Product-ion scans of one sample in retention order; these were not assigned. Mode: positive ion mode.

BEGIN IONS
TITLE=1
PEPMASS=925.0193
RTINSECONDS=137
677.978 3
789.987 5
922.012 100
923.005 37
END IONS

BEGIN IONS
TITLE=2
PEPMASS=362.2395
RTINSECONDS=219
362.240 100
END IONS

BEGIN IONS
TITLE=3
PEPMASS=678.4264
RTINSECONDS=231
114.090 6
176.131 3
220.149 3
264.178 7
308.206 9
352.229 10
353.234 4
396.256 12
440.282 8
441.293 3
484.300 3
678.427 100
END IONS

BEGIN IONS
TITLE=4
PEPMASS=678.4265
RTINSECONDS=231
114.093 5
220.157 10
264.178 7
308.204 14
352.232 11
353.233 4
396.256 9
397.261 3
440.287 9
441.284 3
678.427 100
END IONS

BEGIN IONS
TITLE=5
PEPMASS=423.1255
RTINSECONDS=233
261.072 100
262.075 15
263.080 4
421.198 8
423.120 11
END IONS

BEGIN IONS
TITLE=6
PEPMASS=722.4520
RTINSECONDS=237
264.171 5
308.206 11
352.236 9
396.261 9
484.315 5
722.450 100
END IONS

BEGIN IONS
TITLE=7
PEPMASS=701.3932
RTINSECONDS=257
699.367 2
701.393 100
END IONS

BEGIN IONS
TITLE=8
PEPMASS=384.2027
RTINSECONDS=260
133.086 11
177.111 8
381.703 17
384.203 100
END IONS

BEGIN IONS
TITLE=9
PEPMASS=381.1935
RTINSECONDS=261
133.089 34
139.051 29
144.077 28
145.016 41
161.064 48
189.042 51
196.086 30
218.097 45
233.069 40
240.108 38
359.182 65
381.194 100
END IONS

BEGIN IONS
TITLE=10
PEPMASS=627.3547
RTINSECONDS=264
147.048 5
625.309 5
627.355 100
END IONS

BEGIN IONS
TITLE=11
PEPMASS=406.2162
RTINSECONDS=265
177.111 8
189.042 11
233.068 8
403.710 9
406.216 100
END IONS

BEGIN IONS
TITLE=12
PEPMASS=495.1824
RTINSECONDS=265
243.063 5
245.073 8
261.070 18
275.107 15
315.117 11
333.127 8
423.127 8
493.248 7
495.183 100
END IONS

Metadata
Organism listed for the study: Homo sapiens
MS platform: maXis
This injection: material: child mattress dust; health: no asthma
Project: Mattress Dust
